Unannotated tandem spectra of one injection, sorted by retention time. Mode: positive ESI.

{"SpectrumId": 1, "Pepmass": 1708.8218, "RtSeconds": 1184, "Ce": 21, "ions": [[219.2901, 78], [247.0934, 74], [273.2763, 94], [328.4045, 74], [334.9718, 68], [398.4523, 79], [401.1809, 100], [466.3956, 88], [1003.7981, 78], [1457.0721, 90], [1470.4550, 88]]}

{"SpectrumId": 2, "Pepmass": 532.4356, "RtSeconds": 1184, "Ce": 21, "ions": [[66.8492, 24], [67.4615, 22], [70.0634, 25], [91.6192, 22], [96.7934, 24], [100.1448, 20], [109.6218, 21], [110.6475, 21], [132.4269, 22], [142.1229, 100], [517.2009, 23]]}

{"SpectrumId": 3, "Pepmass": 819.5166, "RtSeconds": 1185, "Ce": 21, "ions": [[131.8810, 74], [134.0582, 75], [156.1746, 100], [184.9380, 78], [257.8149, 85], [430.1445, 82], [459.3333, 81], [530.3373, 86], [611.2479, 81]]}

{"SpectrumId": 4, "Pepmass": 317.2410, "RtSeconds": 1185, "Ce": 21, "ions": [[102.1276, 100], [113.0880, 8], [122.8394, 11], [128.9277, 8], [254.2693, 9]]}

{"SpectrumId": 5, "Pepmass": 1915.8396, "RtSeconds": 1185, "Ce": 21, "ions": [[157.1082, 84], [197.3845, 65], [239.4039, 69], [248.8234, 63], [268.8784, 61], [425.2485, 63], [645.2236, 70], [805.7081, 80], [1541.7111, 100], [1715.6670, 81]]}

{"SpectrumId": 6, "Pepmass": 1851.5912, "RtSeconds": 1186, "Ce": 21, "ions": [[185.7366, 91], [240.5356, 93], [785.4924, 94], [1665.3207, 94], [1738.6971, 100]]}

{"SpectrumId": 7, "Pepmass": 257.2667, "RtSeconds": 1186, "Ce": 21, "ions": [[70.8886, 1], [111.9756, 1], [149.8181, 1], [149.9804, 1], [195.0128, 2], [196.0051, 2], [215.0760, 1], [241.8233, 1], [257.2668, 100]]}

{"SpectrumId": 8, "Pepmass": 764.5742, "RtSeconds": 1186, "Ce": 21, "ions": [[102.1276, 100], [103.1312, 38], [110.9264, 14], [131.0308, 15], [202.0898, 29], [208.2556, 14], [424.1942, 13]]}

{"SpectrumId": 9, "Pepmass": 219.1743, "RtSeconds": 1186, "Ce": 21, "ions": [[51.0067, 2], [57.0650, 2], [95.1163, 2], [124.0920, 3], [213.8192, 2], [219.1742, 100]]}

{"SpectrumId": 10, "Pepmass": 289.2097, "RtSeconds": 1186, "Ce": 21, "ions": [[50.9715, 10], [51.0599, 9], [79.9326, 11], [88.1121, 100], [141.0743, 11]]}

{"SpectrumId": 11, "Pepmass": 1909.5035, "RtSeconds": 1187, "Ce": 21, "ions": [[164.3753, 73], [289.6115, 75], [874.4490, 90], [1514.5972, 100], [1845.0134, 98]]}

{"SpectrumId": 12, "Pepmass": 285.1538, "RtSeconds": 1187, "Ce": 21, "ions": [[116.9661, 36], [159.0132, 51], [201.0601, 50], [206.0526, 8], [219.1147, 9], [225.2647, 8], [231.1981, 8], [241.0912, 20], [243.1068, 67], [285.1539, 100]]}

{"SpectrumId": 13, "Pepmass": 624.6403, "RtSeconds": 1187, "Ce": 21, "ions": [[88.1121, 100], [89.1154, 30], [94.8740, 16], [106.0610, 17], [252.9803, 18], [513.2548, 36], [566.5706, 33], [569.3165, 25]]}

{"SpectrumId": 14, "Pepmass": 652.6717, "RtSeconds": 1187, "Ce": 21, "ions": [[88.1121, 100], [150.1881, 18], [232.2173, 14], [238.0749, 19], [264.9685, 18], [346.2607, 15], [542.0560, 16], [566.5694, 17]]}

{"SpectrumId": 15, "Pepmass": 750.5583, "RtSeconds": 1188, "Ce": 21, "ions": [[88.1120, 100], [750.5581, 56]]}

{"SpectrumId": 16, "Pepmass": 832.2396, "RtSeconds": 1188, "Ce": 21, "ions": [[221.0844, 10], [239.0949, 11], [281.0510, 11], [285.0092, 7], [291.9251, 6], [299.0616, 18], [355.0699, 51], [429.0854, 8], [503.1057, 10], [832.2377, 100]]}

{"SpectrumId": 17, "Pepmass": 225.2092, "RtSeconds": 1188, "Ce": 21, "ions": [[88.1121, 22], [100.1121, 91], [102.0814, 8], [102.1277, 100]]}

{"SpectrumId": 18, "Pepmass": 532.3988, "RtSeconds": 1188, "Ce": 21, "ions": [[57.0715, 17], [93.0742, 19], [142.1226, 100], [189.0770, 18], [194.9454, 20], [205.8927, 17]]}

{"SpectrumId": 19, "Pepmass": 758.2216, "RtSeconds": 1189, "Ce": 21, "ions": [[97.9622, 3], [149.0451, 12], [221.0847, 6], [225.0433, 6], [239.0948, 6], [281.0519, 19], [299.0620, 35], [319.1845, 4], [341.0172, 7], [355.0710, 13], [359.0296, 15], [378.8356, 4], [415.0376, 13], [429.0868, 15], [468.9061, 4], [495.0083, 3], [503.1082, 10], [726.7802, 4], [726.8599, 4], [734.9134, 4], [758.2220, 100]]}

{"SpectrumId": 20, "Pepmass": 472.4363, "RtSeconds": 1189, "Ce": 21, "ions": [[61.0592, 43], [102.1277, 100], [134.9597, 35], [202.0898, 59], [207.1183, 37], [229.9563, 41], [308.8191, 38]]}

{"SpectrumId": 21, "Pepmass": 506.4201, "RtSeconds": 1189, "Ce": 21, "ions": [[88.1121, 67], [116.1070, 100], [122.8686, 50], [159.8695, 56], [326.0490, 53]]}

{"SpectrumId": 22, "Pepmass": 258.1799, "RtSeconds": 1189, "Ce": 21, "ions": [[72.0083, 3], [75.8741, 3], [196.0051, 8], [198.1852, 5], [216.7640, 3], [258.1787, 100]]}

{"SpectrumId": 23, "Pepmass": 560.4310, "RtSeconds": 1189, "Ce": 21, "ions": [[74.9166, 58], [170.1535, 100], [241.8749, 59], [427.7925, 63], [472.8763, 80]]}

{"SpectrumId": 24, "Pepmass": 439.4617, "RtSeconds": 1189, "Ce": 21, "ions": [[69.1997, 64], [86.9417, 57], [87.7957, 61], [118.4384, 63], [139.4912, 53], [202.0898, 100]]}

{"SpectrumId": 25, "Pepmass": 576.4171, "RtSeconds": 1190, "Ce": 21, "ions": [[88.1120, 100], [102.1277, 33], [480.0806, 12], [555.4654, 13], [576.4164, 32]]}

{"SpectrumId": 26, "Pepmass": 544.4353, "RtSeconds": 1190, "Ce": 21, "ions": [[92.9793, 52], [102.1279, 55], [214.0422, 60], [227.0830, 100], [361.1949, 62]]}

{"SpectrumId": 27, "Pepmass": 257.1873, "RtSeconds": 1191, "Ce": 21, "ions": [[56.9117, 1], [83.0908, 1], [114.0739, 1], [140.8183, 1], [195.0127, 3], [196.0053, 1], [257.1875, 100]]}

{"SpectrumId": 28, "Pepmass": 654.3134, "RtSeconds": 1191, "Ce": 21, "ions": [[88.1121, 100], [102.9905, 14], [111.0265, 14], [147.1754, 14], [158.9639, 15], [175.1807, 13], [365.2102, 13], [410.4872, 15]]}

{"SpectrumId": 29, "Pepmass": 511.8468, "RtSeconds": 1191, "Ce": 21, "ions": [[89.0598, 50], [92.0010, 45], [169.8648, 46], [202.0664, 94], [327.2011, 100], [426.9382, 48]]}

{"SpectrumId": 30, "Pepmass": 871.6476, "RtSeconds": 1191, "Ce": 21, "ions": [[92.9925, 10], [108.9864, 10], [162.1391, 9], [209.2010, 100], [241.8089, 10], [271.8628, 10], [789.5138, 9], [855.1258, 10]]}

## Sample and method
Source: Homo sapiens; human cytomegalovirus
MS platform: Thermo Orbitrap Exploris 240
Study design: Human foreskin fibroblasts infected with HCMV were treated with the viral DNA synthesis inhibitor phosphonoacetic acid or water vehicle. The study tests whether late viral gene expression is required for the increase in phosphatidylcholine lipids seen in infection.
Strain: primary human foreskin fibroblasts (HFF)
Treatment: HCMV infection with phosphonoacetic acid
Material: cultured primary fibroblast cells
Dose: 100 ug/mL
Method: positive mode, reversed phase C18
Time: 72 hours post infection
Project: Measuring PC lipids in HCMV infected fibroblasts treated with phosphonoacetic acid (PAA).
